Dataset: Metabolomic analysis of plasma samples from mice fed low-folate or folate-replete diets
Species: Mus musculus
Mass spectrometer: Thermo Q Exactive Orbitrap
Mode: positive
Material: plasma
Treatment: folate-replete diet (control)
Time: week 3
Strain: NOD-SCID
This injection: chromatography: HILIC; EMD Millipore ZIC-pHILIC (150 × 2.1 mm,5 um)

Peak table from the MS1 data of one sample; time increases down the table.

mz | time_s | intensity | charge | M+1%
163.075 | 889 | 7.7e4 | - | -
674.231 | 890 | 1.0e5 | - | -
673.229 | 895 | 3.5e5 | - | -
290.087 | 895 | 1.3e5 | - | -
162.929 | 899 | 8.4e4 | - | -
138.055 | 906 | 2.1e5 | - | -
164.067 | 906 | 9.6e4 | - | -
220.925 | 907 | 9.8e4 | - | -
139.018 | 910 | 9.8e4 | - | -
212.084 | 912 | 2.1e5 | - | -
123.040 | 918 | 2.2e5 | - | -
133.097 | 920 | 1.0e5 | - | -
193.134 | 922 | 1.3e5 | - | -
318.938 | 922 | 1.0e5 | - | -
192.131 | 922 | 1.0e5 | - | -
208.154 | 922 | 7.9e4 | - | -
391.960 | 923 | 1.2e5 | - | -
158.104 | 934 | 9.3e4 | - | -
110.071 | 934 | 8.0e4 | - | -
166.097 | 940 | 1.8e5 | - | -
128.953 | 941 | 8.1e5 | - | -
212.012 | 941 | 1.1e5 | - | -
396.915 | 944 | 1.5e5 | - | -
215.016 | 944 | 7.3e4 | - | -
284.870 | 945 | 2.5e5 | - | -
165.088 | 945 | 1.9e5 | - | -
212.109 | 945 | 1.1e5 | - | -
257.933 | 946 | 7.2e5 | - | -
262.888 | 946 | 5.5e5 | - | -
217.107 | 946 | 1.0e5 | - | -
172.116 | 948 | 1.4e5 | - | -
104.071 | 950 | 4.3e5 | - | -
261.121 | 950 | 1.4e5 | - | -
306.852 | 950 | 9.0e4 | - | -
337.899 | 951 | 2.3e5 | - | -
313.175 | 951 | 1.3e5 | - | -
342.854 | 951 | 9.7e4 | - | -
329.005 | 957 | 2.1e5 | - | -
215.094 | 957 | 1.4e5 | - | -
193.159 | 958 | 7.2e4 | - | -
86.060 | 969 | 1.5e5 | - | -
140.118 | 969 | 7.3e4 | - | -
165.113 | 971 | 1.5e5 | - | -
212.084 | 978 | 3.1e5 | - | -
194.118 | 979 | 2.4e5 | - | -
142.086 | 979 | 7.9e4 | - | -
352.921 | 980 | 9.2e4 | - | -
230.140 | 983 | 3.1e5 | - | -
212.081 | 983 | 1.0e5 | - | -
218.936 | 983 | 8.9e4 | - | -
209.069 | 983 | 7.8e4 | - | -
212.106 | 984 | 2.8e5 | - | -
274.932 | 984 | 1.4e5 | - | -
212.177 | 984 | 1.3e5 | - | -
400.887 | 984 | 1.1e5 | - | -
139.050 | 984 | 1.0e5 | - | -
235.913 | 985 | 1.6e5 | - | -
130.050 | 985 | 7.6e4 | - | -
168.138 | 986 | 1.8e5 | - | -
375.937 | 986 | 1.1e5 | - | -
149.060 | 986 | 9.3e4 | - | -
953.313 | 986 | 8.1e4 | - | -
101.060 | 988 | 7.4e5 | - | -
156.077 | 988 | 4.7e5 | - | -
233.967 | 988 | 1.0e5 | - | -
87.044 | 988 | 9.2e4 | - | -
208.191 | 988 | 9.1e4 | - | -
382.876 | 989 | 1.3e5 | - | -
352.909 | 989 | 8.6e4 | - | -
161.096 | 991 | 8.3e4 | - | -
190.050 | 996 | 8.8e4 | - | -
195.123 | 996 | 7.4e4 | - | -
168.069 | 997 | 3.5e5 | - | -
214.099 | 997 | 3.4e5 | - | -
193.095 | 997 | 2.3e5 | - | -
233.915 | 997 | 1.8e5 | - | -
113.071 | 997 | 9.2e4 | - | -
96.957 | 997 | 7.5e4 | - | -
137.096 | 997 | 7.2e4 | - | -
378.900 | 999 | 7.8e4 | - | -
189.148 | 999 | 7.3e4 | - | -
212.085 | 1000 | 3.0e5 | - | -
97.991 | 1000 | 1.4e5 | - | -
173.136 | 1000 | 8.4e4 | - | -
194.085 | 1001 | 3.0e5 | - | -
277.199 | 1001 | 8.7e4 | - | -
125.107 | 1001 | 8.5e4 | - | -
199.169 | 1001 | 7.9e4 | - | -
300.885 | 1001 | 7.3e4 | - | -
155.107 | 1002 | 2.6e5 | - | -
351.937 | 1002 | 1.2e5 | - | -
136.076 | 1002 | 7.7e4 | - | -
202.180 | 1003 | 2.1e5 | - | -
213.094 | 1003 | 2.0e5 | - | -
322.910 | 1005 | 9.3e4 | - | -
128.071 | 1005 | 8.0e4 | - | -
125.071 | 1006 | 6.3e5 | - | -
212.086 | 1006 | 3.3e5 | - | -
109.101 | 1007 | 1.7e5 | - | -
276.195 | 1008 | 3.6e5 | - | -
